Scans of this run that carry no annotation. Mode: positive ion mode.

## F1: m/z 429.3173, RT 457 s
[98.9842,6],
[107.0862,7],
[133.0649,6],
[134.0700,7],
[149.1356,6],
[155.0708,8],
[176.1160,7],
[190.1206,11],
[192.1461,8],
[202.1066,7],
[203.1394,6],
[217.0666,7],
[220.1409,7],
[222.8895,9],
[253.0941,8],
[261.1266,8],
[285.1704,7],
[324.3214,12],
[324.3947,8],
[372.2379,8],
[427.3642,7],
[429.3167,100]

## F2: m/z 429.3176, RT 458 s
[109.8646,8],
[119.0893,9],
[134.9667,9],
[144.0856,11],
[146.0658,9],
[157.0847,9],
[163.1137,10],
[177.1567,9],
[209.0982,8],
[217.1336,10],
[234.1211,8],
[302.1674,8],
[303.1808,9],
[319.3264,9],
[324.3258,11],
[327.2290,10],
[337.1819,8],
[357.1667,8],
[367.2681,9],
[414.3101,9],
[427.2198,9],
[429.3174,100]

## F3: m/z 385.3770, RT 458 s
[91.0526,7],
[93.0725,8],
[97.0984,7],
[97.9917,7],
[103.0941,8],
[109.1033,6],
[138.0557,11],
[152.0579,6],
[153.0867,8],
[166.1002,6],
[191.0974,8],
[230.1564,6],
[246.2121,7],
[324.2367,11],
[324.3265,100],
[324.3838,11],
[325.1788,8],
[325.3313,16],
[326.3307,15],
[330.1988,7],
[370.3528,8],
[383.2797,7]

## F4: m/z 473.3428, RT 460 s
[121.1044,7],
[165.0872,7],
[179.1094,8],
[189.0556,8],
[193.0480,7],
[211.0517,7],
[214.0746,8],
[228.1283,9],
[252.1207,9],
[263.1249,7],
[268.1143,7],
[280.1601,8],
[285.2708,9],
[303.1600,8],
[320.6706,10],
[323.2067,7],
[345.0720,8],
[362.1506,7],
[419.2369,7],
[457.1970,7],
[470.4084,7],
[473.3438,100]

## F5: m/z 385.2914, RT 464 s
[86.1028,5],
[95.0914,5],
[99.0415,6],
[102.0895,5],
[107.0821,5],
[181.0517,5],
[189.1624,4],
[191.0866,4],
[207.8671,5],
[215.0182,4],
[215.1436,5],
[221.1271,5],
[234.1761,5],
[294.9819,6],
[303.6694,4],
[304.3383,5],
[324.3262,41],
[325.3276,19],
[326.3503,5],
[338.2489,5],
[341.2499,5],
[385.2922,100]

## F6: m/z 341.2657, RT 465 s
[76.9244,8],
[80.0573,10],
[105.0348,9],
[107.0820,11],
[133.0636,11],
[145.0561,11],
[149.1354,7],
[151.0741,8],
[163.0704,13],
[169.0881,10],
[171.1130,6],
[189.0392,8],
[200.0655,6],
[209.1270,10],
[247.1239,5],
[256.0532,17],
[258.1154,10],
[259.1001,9],
[288.8512,8],
[296.2977,7],
[339.2879,7],
[341.2652,100]

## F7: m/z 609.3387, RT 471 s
[88.0767,11],
[109.1035,14],
[156.9580,13],
[250.1427,13],
[251.1562,11],
[260.1222,11],
[286.1079,14],
[286.1617,11],
[290.2073,25],
[292.2332,12],
[307.0461,11],
[339.2542,12],
[340.2667,13],
[352.3260,13],
[363.0787,12],
[377.2238,11],
[398.2279,14],
[467.2128,14],
[469.2889,15],
[523.1435,11],
[549.3489,11],
[609.3401,100]

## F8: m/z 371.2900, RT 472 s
[80.0521,10],
[88.0758,22],
[91.0538,11],
[95.0866,20],
[100.0670,10],
[109.1002,31],
[111.1184,12],
[122.8940,10],
[134.0954,28],
[135.1016,22],
[136.1141,76],
[137.1137,20],
[154.1292,15],
[155.1104,14],
[155.1277,10],
[164.1091,13],
[182.1162,24],
[183.1225,12],
[200.1238,22],
[324.3248,100],
[325.3336,32],
[369.4012,15]

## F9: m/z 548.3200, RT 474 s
[49.9784,14],
[79.0680,16],
[109.0307,15],
[128.0689,14],
[186.1261,18],
[189.1323,15],
[190.1596,21],
[197.1548,16],
[234.1503,30],
[236.1661,23],
[252.1574,28],
[295.1446,16],
[312.1754,30],
[316.1456,15],
[376.1803,25],
[382.2726,14],
[447.2946,19],
[474.3362,20],
[488.2960,40],
[489.2952,20],
[546.3705,17],
[548.3184,100]

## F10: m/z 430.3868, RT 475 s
[109.1013,9],
[132.1000,9],
[144.0834,11],
[149.0117,10],
[151.0229,10],
[166.0594,12],
[183.0768,9],
[185.1309,10],
[213.2351,12],
[219.2098,12],
[266.0938,10],
[311.2919,100],
[311.3559,10],
[312.2986,22],
[312.3494,10],
[314.2284,10],
[324.3159,10],
[335.1011,9],
[343.2248,9],
[351.7776,10],
[428.4127,12],
[430.3876,10]

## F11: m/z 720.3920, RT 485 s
[89.0588,22],
[150.0741,24],
[174.1272,19],
[175.1176,18],
[236.9680,21],
[260.1927,20],
[261.1909,18],
[268.1667,19],
[286.1894,19],
[287.1747,18],
[311.2543,18],
[346.2072,18],
[363.2491,26],
[364.2272,20],
[365.1422,22],
[377.2663,21],
[394.0339,21],
[660.3878,26],
[661.4095,21],
[717.3653,20],
[718.4940,22],
[720.3865,100]

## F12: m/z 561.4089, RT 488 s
[58.0368,28],
[108.0853,100],
[117.0905,30],
[125.9987,25],
[144.0739,26],
[157.1271,25],
[175.1323,28],
[216.1655,26],
[231.1562,30],
[233.1765,71],
[277.1408,31],
[280.1506,26],
[325.2152,25],
[367.2769,27],
[368.2217,27],
[379.0305,26],
[379.2124,26],
[479.3426,44],
[479.3808,27],
[501.3362,30],
[502.3253,27],
[559.5190,25]

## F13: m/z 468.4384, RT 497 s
[107.0852,9],
[109.1034,9],
[123.1197,10],
[124.1180,8],
[137.0743,11],
[161.0942,11],
[184.1732,14],
[189.1515,12],
[204.0841,9],
[207.1140,9],
[254.1738,9],
[293.1888,8],
[311.2933,34],
[312.2972,21],
[328.3146,13],
[355.0739,9],
[365.3549,9],
[368.3500,100],
[369.3556,22],
[370.3660,10],
[407.3802,9],
[468.4379,18]

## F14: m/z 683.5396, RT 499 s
[165.9238,9],
[203.1821,8],
[229.1567,7],
[244.0929,7],
[252.9868,8],
[290.1335,6],
[295.2344,6],
[298.1488,7],
[298.1728,8],
[300.1602,6],
[306.2176,8],
[311.2930,7],
[316.1662,8],
[323.0143,8],
[353.2668,100],
[354.2715,27],
[355.2587,8],
[415.2501,8],
[462.0222,7],
[499.3495,7],
[551.3730,7],
[680.4821,8]

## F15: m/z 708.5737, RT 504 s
[208.1323,5],
[210.1118,5],
[231.9852,5],
[256.8910,4],
[301.2117,6],
[303.6940,5],
[312.1987,5],
[334.2650,5],
[343.1926,5],
[353.2671,11],
[364.2010,5],
[376.3155,5],
[377.2991,7],
[377.3761,5],
[378.2055,5],
[378.2973,100],
[379.2995,31],
[384.2074,5],
[416.2312,5],
[564.3319,5],
[706.4042,5],
[708.5843,4]

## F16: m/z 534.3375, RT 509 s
[157.1074,6],
[206.7995,6],
[251.0478,12],
[271.2258,7],
[307.1120,12],
[308.1124,7],
[320.1410,6],
[321.2517,6],
[326.0906,6],
[336.1283,7],
[363.1696,38],
[364.1786,10],
[403.1622,6],
[419.2322,13],
[420.2256,10],
[422.2121,30],
[423.2114,8],
[475.2983,6],
[478.2857,19],
[479.2875,6],
[497.2786,17],
[534.3394,100]

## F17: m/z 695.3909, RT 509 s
[132.9881,15],
[163.1165,17],
[287.1209,21],
[293.1038,21],
[327.2583,15],
[346.9844,14],
[353.2561,20],
[358.1861,18],
[365.1350,21],
[365.2622,18],
[367.2778,23],
[394.3813,15],
[510.3460,15],
[519.2579,18],
[574.7068,15],
[633.3626,16],
[634.4034,15],
[635.3802,33],
[691.5276,31],
[692.5280,25],
[693.5377,14],
[695.3929,100]

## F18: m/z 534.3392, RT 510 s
[129.0697,5],
[220.0938,5],
[222.1109,9],
[249.1083,6],
[251.0450,9],
[307.1081,26],
[308.1126,7],
[348.1555,5],
[363.1723,33],
[364.1735,11],
[365.1693,5],
[366.1546,4],
[419.2363,18],
[420.2375,9],
[422.2139,30],
[423.2179,7],
[441.2047,6],
[441.2423,5],
[475.2954,7],
[478.2779,9],
[497.2773,15],
[534.3389,100]

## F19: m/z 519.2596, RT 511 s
[92.0094,7],
[115.0332,7],
[122.0713,5],
[148.1226,5],
[149.0579,5],
[172.1158,5],
[177.0862,8],
[178.0927,10],
[193.1228,11],
[194.1103,5],
[223.1627,6],
[237.1208,7],
[237.1267,6],
[250.1113,7],
[255.1699,6],
[345.2171,9],
[364.1836,5],
[399.2838,7],
[402.2845,5],
[517.3467,6],
[517.3868,6],
[519.2596,100]

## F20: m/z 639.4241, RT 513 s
[133.0798,14],
[177.1093,12],
[219.1743,100],
[220.1754,44],
[221.1792,23],
[232.1334,13],
[268.1700,13],
[275.1653,13],
[276.1555,15],
[277.1507,12],
[307.2585,14],
[339.2040,12],
[361.2437,12],
[389.2461,13],
[527.3079,18],
[528.2966,13],
[583.3632,29],
[584.3632,18],
[606.4288,15],
[636.4169,13],
[637.4246,26],
[639.4179,70]

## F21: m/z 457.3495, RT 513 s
[87.0443,4],
[95.0895,4],
[123.0440,4],
[148.9099,4],
[149.0992,5],
[163.1541,6],
[183.1360,5],
[267.2267,4],
[295.2288,6],
[308.3432,5],
[322.2357,5],
[346.3366,5],
[378.9956,5],
[395.3965,4],
[411.3459,5],
[419.2782,6],
[426.0378,5],
[435.4279,5],
[439.3068,5],
[449.2287,5],
[455.4862,4],
[457.3506,100]

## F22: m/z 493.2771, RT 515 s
[93.0765,18],
[137.0594,23],
[154.0526,17],
[165.0602,18],
[183.0637,22],
[251.0470,63],
[252.0532,14],
[290.1063,14],
[307.1100,40],
[308.1134,28],
[363.1712,100],
[364.1713,25],
[381.1389,15],
[419.2380,21],
[420.2476,16],
[421.2484,15],
[425.2857,17],
[435.2497,17],
[441.2169,17],
[474.9646,16],
[475.7794,14],
[493.2714,17]

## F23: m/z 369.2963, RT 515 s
[95.0565,14],
[97.1024,15],
[111.1059,26],
[123.0792,16],
[133.0959,17],
[201.1215,14],
[211.2108,9],
[216.1350,19],
[231.2588,13],
[246.8991,13],
[249.0465,14],
[256.2888,11],
[260.1252,10],
[268.2643,13],
[280.7597,11],
[287.2757,12],
[297.2842,13],
[305.1192,16],
[324.3283,100],
[325.3275,21],
[340.0355,12],
[369.2954,94]

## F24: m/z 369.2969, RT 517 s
[85.1029,18],
[92.0571,13],
[95.0875,9],
[111.1206,15],
[125.9474,11],
[132.1046,11],
[140.1520,14],
[141.0477,10],
[147.1274,17],
[167.0883,11],
[182.8026,15],
[228.0355,12],
[254.1643,11],
[254.8905,11],
[283.2635,10],
[311.2956,9],
[324.3274,85],
[325.3187,24],
[325.3432,17],
[349.3325,11],
[363.1808,12],
[369.2967,100]

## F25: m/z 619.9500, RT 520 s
[97.1044,88],
[108.0893,75],
[117.0904,100],
[125.1322,65],
[137.1033,84],
[144.9629,84],
[157.1323,84],
[175.1314,74],
[177.0564,65],
[177.1067,78],
[213.1543,68],
[231.1561,64],
[267.1130,86],
[291.2166,77],
[297.2432,69],
[387.2798,74],
[415.2581,64],
[423.2972,87],
[492.2670,66],
[504.3212,68],
[617.4446,92],
[618.3940,90]

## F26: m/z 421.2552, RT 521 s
[109.0681,13],
[121.0696,17],
[124.0316,13],
[125.0624,29],
[135.0426,36],
[135.0777,15],
[150.1301,13],
[153.0537,44],
[153.0943,13],
[155.0659,15],
[155.0832,23],
[163.1291,15],
[164.9342,18],
[171.0676,22],
[171.1388,100],
[187.0712,14],
[190.1233,14],
[227.1208,16],
[269.1507,13],
[292.2977,14],
[361.3079,18],
[418.2896,19]

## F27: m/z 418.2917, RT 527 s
[95.0875,10],
[109.0686,10],
[109.1013,9],
[127.0697,9],
[133.1003,9],
[153.0549,7],
[155.0657,7],
[171.0663,8],
[179.1229,7],
[183.0283,8],
[183.1394,8],
[189.0858,8],
[228.1284,8],
[287.1543,8],
[304.1524,12],
[306.1637,14],
[309.1289,7],
[356.8889,8],
[373.3064,7],
[416.2820,11],
[416.3969,7],
[418.2915,100]

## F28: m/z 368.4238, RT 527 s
[93.0745,10],
[109.0992,7],
[157.0998,8],
[183.1897,9],
[185.1727,7],
[189.0284,5],
[190.0711,8],
[193.0923,9],
[200.1415,5],
[221.0384,7],
[240.0255,8],
[267.2753,9],
[301.2664,9],
[309.1883,5],
[324.3249,42],
[324.4017,7],
[325.3268,14],
[326.2769,7],
[326.3468,9],
[338.6767,10],
[339.2990,6],
[368.4232,100]

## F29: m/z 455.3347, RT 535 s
[102.0915,13],
[112.0739,12],
[125.0565,14],
[163.1468,10],
[166.9649,8],
[175.1516,11],
[191.0535,10],
[193.1156,9],
[201.1918,10],
[210.1806,11],
[215.0910,9],
[226.1929,8],
[228.2305,9],
[233.1520,10],
[268.2642,10],
[311.1454,10],
[312.1666,9],
[321.0697,10],
[332.2214,12],
[432.5287,14],
[453.3840,11],
[455.3310,100]

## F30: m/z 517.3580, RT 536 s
[125.0209,17],
[136.0915,14],
[149.0607,17],
[177.0907,25],
[202.1183,26],
[211.1054,15],
[219.1755,28],
[237.1071,17],
[275.1751,26],
[280.1648,15],
[284.1306,14],
[296.9928,14],
[303.1650,36],
[304.1721,21],
[344.1804,28],
[361.2057,14],
[387.2247,14],
[404.2003,29],
[405.2342,25],
[515.3598,16],
[515.3890,33],
[517.3589,100]

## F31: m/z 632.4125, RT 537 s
[89.0598,7],
[246.0883,7],
[251.0921,9],
[253.1073,6],
[269.1013,6],
[293.1104,5],
[330.1558,5],
[348.1404,10],
[403.2034,6],
[460.2682,18],
[461.2742,13],
[462.2656,5],
[506.3415,6],
[517.2909,5],
[518.2780,5],
[520.2840,14],
[572.3937,22],
[575.3419,6],
[576.3895,6],
[629.4084,9],
[630.3978,7],
[632.4120,100]

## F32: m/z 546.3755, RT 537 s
[203.0714,6],
[204.0499,6],
[207.0611,6],
[223.1159,6],
[225.0746,15],
[234.1427,6],
[258.1500,11],
[276.1606,10],
[277.1341,6],
[322.1276,12],
[322.1708,6],
[377.1965,9],
[416.2307,8],
[434.2507,45],
[435.2540,15],
[436.2653,9],
[485.3489,7],
[489.3169,7],
[529.4641,6],
[543.3785,7],
[544.3648,10],
[546.3764,100]

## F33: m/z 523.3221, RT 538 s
[95.0526,17],
[95.0894,16],
[151.0773,17],
[168.1120,14],
[193.1421,13],
[209.1282,14],
[214.1127,14],
[218.1188,17],
[219.1245,16],
[222.1193,13],
[229.1204,16],
[233.1582,14],
[234.1287,17],
[236.1239,25],
[262.1043,13],
[264.1198,23],
[265.1242,23],
[441.3340,14],
[520.3356,14],
[521.3066,53],
[521.3446,27],
[523.3240,100]

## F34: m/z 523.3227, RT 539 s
[107.0471,14],
[121.0958,10],
[127.0764,10],
[130.1673,9],
[137.0952,8],
[190.1215,8],
[192.1388,8],
[207.1740,8],
[208.1279,8],
[216.1039,12],
[225.0761,15],
[226.1122,11],
[236.1225,9],
[242.0997,8],
[250.1047,16],
[262.1031,9],
[264.1212,14],
[381.3288,14],
[411.1957,22],
[520.3112,10],
[521.3090,26],
[523.3215,100]

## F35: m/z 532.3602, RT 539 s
[138.0629,10],
[151.0986,10],
[191.1223,10],
[193.1183,10],
[223.0586,12],
[241.1356,10],
[246.1187,12],
[247.1271,11],
[262.7867,10],
[268.0754,10],
[271.1142,12],
[290.1011,12],
[308.1061,12],
[363.1851,16],
[402.2257,17],
[420.2321,66],
[421.2345,11],
[484.2327,10],
[490.2531,10],
[529.4022,26],
[530.4081,13],
[532.3616,100]

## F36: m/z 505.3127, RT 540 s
[55.0579,12],
[117.0697,12],
[162.1252,13],
[204.0073,16],
[204.1766,15],
[205.1779,15],
[218.1192,13],
[231.1288,15],
[232.1757,14],
[237.1118,47],
[252.9044,14],
[289.1893,15],
[393.1850,12],
[394.1972,14],
[395.1947,18],
[398.6642,13],
[417.3264,12],
[442.2950,15],
[502.2987,19],
[503.2911,26],
[503.2982,27],
[505.3128,100]

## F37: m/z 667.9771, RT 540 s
[117.0903,63],
[157.1017,88],
[175.1318,40],
[186.1258,48],
[215.1400,45],
[216.1460,27],
[233.1748,37],
[270.7086,28],
[313.1953,27],
[331.2078,38],
[343.2013,32],
[361.2089,100],
[362.2181,46],
[379.2234,27],
[407.2917,37],
[417.2712,51],
[449.2960,26],
[546.3845,25],
[607.4293,57],
[621.4209,48],
[665.4602,30],
[666.4387,69]

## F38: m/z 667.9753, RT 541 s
[117.0918,33],
[175.1304,28],
[186.1264,100],
[215.1414,20],
[215.1758,19],
[233.1723,45],
[257.2421,17],
[277.1507,18],
[302.1989,19],
[311.1315,20],
[328.7595,17],
[331.2296,22],
[343.2011,17],
[361.2106,55],
[389.2495,28],
[435.2863,30],
[491.3499,18],
[607.4347,17],
[665.3639,18],
[665.4080,19],
[665.4459,21],
[666.4642,38]

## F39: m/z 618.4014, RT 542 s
[135.1147,20],
[222.0771,20],
[312.1599,32],
[333.1383,25],
[365.1991,43],
[391.2801,30],
[414.2237,27],
[418.2762,24],
[445.2685,19],
[446.2465,25],
[446.2938,20],
[476.2868,20],
[477.9716,29],
[478.3204,23],
[505.2885,26],
[507.2923,27],
[509.2238,20],
[557.3818,74],
[558.4308,26],
[575.4002,23],
[616.3705,25],
[618.4083,100]

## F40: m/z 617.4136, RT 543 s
[133.0889,11],
[147.1177,10],
[185.0780,10],
[195.1280,11],
[234.1091,9],
[251.1339,10],
[253.1383,10],
[279.1588,10],
[293.0934,10],
[305.1697,21],
[334.1418,9],
[417.2733,26],
[418.2543,10],
[418.2961,10],
[442.2844,12],
[446.2456,28],
[460.2799,11],
[488.2644,10],
[505.2829,13],
[557.3885,18],
[614.4194,12],
[617.4119,100]

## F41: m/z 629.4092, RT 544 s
[205.0876,24],
[242.2791,26],
[251.1100,28],
[269.1028,37],
[283.1113,36],
[288.1152,39],
[290.1424,31],
[302.2299,28],
[308.1465,100],
[311.1138,30],
[335.2294,24],
[421.2560,57],
[422.2543,55],
[460.2717,29],
[463.2994,49],
[518.2743,49],
[521.2893,25],
[566.2074,25],
[570.3823,27],
[572.3975,38],
[573.3955,32],
[629.4183,92]

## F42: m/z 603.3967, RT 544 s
[205.1276,10],
[213.1044,10],
[223.1482,16],
[251.1370,9],
[269.1450,14],
[301.1899,13],
[313.1895,11],
[325.2107,30],
[326.2117,11],
[327.2258,12],
[335.1929,8],
[336.2008,11],
[387.2633,11],
[389.2021,13],
[409.2695,27],
[431.2567,17],
[521.3963,18],
[523.3840,8],
[543.3768,50],
[544.3699,13],
[601.4268,9],
[603.3955,100]

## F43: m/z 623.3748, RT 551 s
[168.1010,11],
[175.0727,15],
[181.8898,12],
[201.0593,16],
[222.0769,12],
[237.0749,11],
[238.1075,12],
[239.0901,34],
[255.0966,16],
[308.1490,20],
[313.1574,13],
[345.1842,12],
[368.2481,12],
[391.2628,21],
[421.2570,23],
[422.2608,16],
[428.2931,12],
[562.3351,12],
[564.3593,12],
[620.3998,12],
[621.3638,15],
[623.3743,100]

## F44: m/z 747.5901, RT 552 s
[83.0498,19],
[89.0587,18],
[162.1276,21],
[184.0738,33],
[197.1185,22],
[203.0695,18],
[267.2665,31],
[365.1760,22],
[381.2940,23],
[382.2841,23],
[384.3035,32],
[385.3141,18],
[387.2830,20],
[391.2801,25],
[391.3170,25],
[441.3212,18],
[446.3510,18],
[481.3333,20],
[650.4402,22],
[676.5384,19],
[689.4433,24],
[747.5905,100]

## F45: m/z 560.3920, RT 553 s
[121.1046,11],
[124.0559,12],
[160.9932,11],
[193.0488,22],
[211.0942,21],
[219.0656,11],
[221.0767,22],
[239.0887,36],
[240.0880,18],
[299.7916,13],
[307.0947,12],
[336.1483,15],
[363.3474,12],
[378.7827,12],
[391.2119,12],
[430.2209,12],
[448.2648,15],
[449.2112,13],
[451.1793,14],
[451.2275,17],
[542.3839,12],
[560.3912,100]

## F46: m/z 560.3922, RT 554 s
[45.9349,9],
[113.0652,7],
[158.0132,7],
[193.0874,9],
[211.0982,11],
[221.0756,7],
[237.0828,7],
[239.0914,34],
[257.0968,11],
[285.1637,9],
[305.1747,12],
[388.1879,11],
[391.2141,7],
[447.2729,7],
[448.2674,26],
[449.2704,11],
[451.2237,18],
[451.2746,8],
[503.3332,10],
[515.4061,10],
[558.3836,11],
[560.3929,100]

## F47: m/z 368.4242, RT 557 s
[95.0876,5],
[97.1025,4],
[123.1146,6],
[125.9206,4],
[163.1089,4],
[179.1709,3],
[183.1899,4],
[195.1337,6],
[206.0826,5],
[215.8908,4],
[241.1656,5],
[272.1071,5],
[275.6998,3],
[281.1163,4],
[294.7704,4],
[300.2359,4],
[305.2061,3],
[310.3116,6],
[324.3255,24],
[325.0109,3],
[325.3263,10],
[368.4236,100]

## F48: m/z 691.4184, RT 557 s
[115.0759,7],
[117.0941,8],
[175.1324,5],
[221.1184,6],
[260.1254,5],
[280.1279,6],
[331.1970,5],
[389.2548,5],
[445.1993,5],
[446.1822,4],
[447.1912,11],
[447.2998,6],
[448.2098,5],
[487.3197,6],
[561.1578,5],
[563.3635,7],
[573.3732,5],
[633.3893,7],
[634.3984,6],
[635.4052,5],
[688.4335,6],
[691.4163,100]

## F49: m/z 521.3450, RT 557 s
[109.0640,29],
[132.1069,19],
[134.0654,18],
[135.0801,22],
[151.0803,35],
[169.0879,30],
[180.0729,17],
[183.1011,31],
[197.0792,44],
[197.1103,20],
[198.0838,19],
[207.0941,18],
[349.1971,27],
[381.2934,33],
[409.2169,51],
[410.2202,32],
[461.3253,44],
[462.3153,18],
[479.2573,21],
[519.2607,19],
[519.3038,26],
[521.3444,100]

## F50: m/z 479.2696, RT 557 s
[77.0396,12],
[87.0406,11],
[109.1055,11],
[123.0837,13],
[137.1279,12],
[152.1611,12],
[166.0846,34],
[199.1333,18],
[225.1867,11],
[228.9852,13],
[244.2202,12],
[249.1973,13],
[267.9943,13],
[277.2169,12],
[289.9709,14],
[292.2264,11],
[315.3254,12],
[333.1862,13],
[366.2236,13],
[477.3192,15],
[477.4981,12],
[479.2680,100]

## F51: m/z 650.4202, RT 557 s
[107.9685,24],
[108.0851,19],
[181.0865,22],
[264.2683,22],
[307.1610,26],
[334.1658,18],
[344.1708,21],
[382.1991,19],
[396.2810,19],
[478.2705,37],
[479.2753,28],
[533.2999,18],
[538.2961,22],
[568.4169,23],
[568.4920,24],
[569.4225,23],
[589.3787,27],
[590.4029,64],
[591.3986,29],
[647.8594,18],
[648.4905,21],
[650.4220,100]

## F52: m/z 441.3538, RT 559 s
[101.0617,9],
[107.0512,24],
[111.1352,9],
[121.0901,11],
[126.0343,8],
[129.1713,10],
[149.1064,11],
[163.1494,8],
[165.0542,9],
[167.0341,15],
[177.0537,9],
[183.0660,9],
[199.1641,11],
[240.2351,9],
[256.2634,8],
[287.2386,10],
[323.2356,9],
[328.1851,12],
[358.1483,9],
[438.5070,9],
[439.5081,12],
[441.3513,100]

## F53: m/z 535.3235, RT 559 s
[135.0800,19],
[149.0598,38],
[193.0464,18],
[195.0724,16],
[211.0564,42],
[213.0740,25],
[213.1828,16],
[235.1722,19],
[249.1124,21],
[255.2047,17],
[266.1532,22],
[271.2256,16],
[282.2788,31],
[420.2578,16],
[423.2041,19],
[424.2101,27],
[425.2137,24],
[475.3070,22],
[477.3216,17],
[479.2607,20],
[532.3884,23],
[535.3250,100]

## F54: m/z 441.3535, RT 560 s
[108.9913,8],
[121.1177,8],
[125.0246,9],
[152.0850,8],
[160.0814,11],
[165.0695,9],
[167.0340,12],
[184.9672,9],
[185.0429,8],
[196.0065,7],
[242.2792,7],
[249.1030,7],
[265.1250,9],
[276.1025,8],
[303.1119,6],
[341.2095,8],
[357.1505,6],
[374.2580,10],
[381.1891,6],
[412.1687,7],
[438.2739,7],
[441.3524,100]

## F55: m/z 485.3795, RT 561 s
[85.0656,10],
[95.0914,9],
[99.0811,7],
[101.0617,8],
[109.1013,11],
[120.0067,7],
[120.0807,8],
[129.0584,7],
[138.1376,8],
[144.0834,7],
[147.0116,8],
[163.1494,8],
[186.1126,7],
[197.0822,7],
[251.1119,8],
[255.2269,7],
[262.1007,10],
[265.0667,8],
[373.2664,7],
[374.3387,7],
[429.3925,7],
[485.3817,100]

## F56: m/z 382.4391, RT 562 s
[95.0868,9],
[104.0674,7],
[105.0695,14],
[107.0862,7],
[109.1054,7],
[111.0849,7],
[121.1023,7],
[145.1496,7],
[154.0057,7],
[159.1973,8],
[187.1092,7],
[214.2521,16],
[235.1628,7],
[242.2884,8],
[244.2107,7],
[244.9288,7],
[245.9628,9],
[302.3129,10],
[323.2999,6],
[324.2478,7],
[324.3204,32],
[382.4385,100]

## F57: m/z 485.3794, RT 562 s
[109.0701,7],
[117.0718,6],
[119.0894,7],
[133.0682,5],
[139.0760,6],
[155.1078,5],
[193.2000,6],
[206.1280,7],
[227.0937,7],
[256.1646,6],
[282.1635,6],
[285.8083,5],
[292.7598,6],
[343.1435,6],
[375.1851,6],
[407.2755,5],
[424.3514,6],
[447.3048,7],
[460.3687,5],
[482.8424,5],
[483.3552,6],
[485.3818,100]

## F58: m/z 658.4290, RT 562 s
[118.0979,18],
[153.1237,21],
[221.0844,25],
[267.0907,17],
[295.1145,23],
[326.1440,18],
[334.1668,22],
[417.9396,18],
[486.2789,21],
[486.3345,17],
[517.0768,19],
[543.2892,22],
[546.3052,19],
[547.3200,24],
[548.3140,24],
[596.3859,18],
[598.4051,25],
[599.4321,27],
[600.4225,23],
[655.3891,17],
[656.4075,24],
[658.4280,100]

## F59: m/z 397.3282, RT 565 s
[92.0570,12],
[95.0861,13],
[98.0646,11],
[106.0846,12],
[109.1013,27],
[111.0827,11],
[127.1123,10],
[133.1026,10],
[149.1380,12],
[159.1195,10],
[165.1256,9],
[170.1004,9],
[194.1212,12],
[264.2678,9],
[279.1198,10],
[282.2738,13],
[289.2534,13],
[311.3066,16],
[356.9565,11],
[380.2812,15],
[382.4047,12],
[397.3235,100]

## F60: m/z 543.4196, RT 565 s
[82.0672,11],
[96.0592,10],
[110.0647,11],
[139.0728,22],
[165.0560,20],
[167.0711,15],
[183.0640,48],
[185.0797,27],
[189.0529,12],
[192.1377,12],
[201.0706,11],
[225.0720,12],
[240.1930,16],
[258.1328,25],
[261.1489,12],
[370.2546,30],
[371.2527,18],
[482.3805,25],
[483.3853,13],
[524.4532,11],
[541.4606,10],
[543.4214,100]

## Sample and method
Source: Staphylococcus aureus
Instrument: maXis
Medium: Todd Hewitt agar
Title: ref Bacteria Firmicutes Bacilli Bacillales Staphylococcaceae Staphylococcus aureus VVP01
